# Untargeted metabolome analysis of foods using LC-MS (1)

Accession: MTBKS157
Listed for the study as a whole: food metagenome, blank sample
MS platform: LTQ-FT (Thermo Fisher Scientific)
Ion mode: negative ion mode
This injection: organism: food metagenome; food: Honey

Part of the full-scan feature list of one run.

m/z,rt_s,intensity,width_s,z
179.056,3370,1.2e4,15,-
449.047,3373,6.2e3,33,1
357.095,3375,1.2e4,20,1
547.269,3378,9.1e3,23,1
351.090,3380,7.3e3,114,-
612.263,3385,1.5e4,25,1
354.132,3388,8.8e3,20,1
179.055,3393,1.8e4,54,1
305.086,3393,6.5e3,92,-
219.138,3395,2.7e4,9,1
1122.349,3395,7.9e3,40,-
1125.858,3395,6.7e3,40,-
690.526,3397,1.7e4,19,-
613.805,3397,1.6e4,16,-
789.169,3397,1.2e4,25,-
552.427,3397,1.1e4,18,-
1120.602,3397,1.0e4,35,-
1124.101,3397,1.0e4,35,-
424.948,3397,1.0e4,16,-
1127.621,3397,9.2e3,38,-
394.594,3397,9.1e3,37,-
1380.999,3397,8.3e3,40,-
920.690,3397,7.3e3,32,-
483.068,3397,6.7e3,32,-
549.241,3400,2.2e4,18,1
767.285,3400,1.8e4,27,1
843.089,3400,1.8e4,32,-
611.209,3400,1.5e4,23,1
959.672,3400,1.2e4,32,-
561.193,3400,1.1e4,32,-
1093.461,3400,9.6e3,16,1
425.177,3400,8.6e3,23,-
496.098,3400,7.8e3,20,-
204.114,3400,7.2e3,18,-
480.490,3400,6.6e3,30,-
1104.816,3400,6.5e3,32,-
667.208,3400,6.0e3,20,-
613.315,3402,2.8e4,18,2
309.132,3402,2.6e4,20,1
441.172,3402,2.2e4,25,1
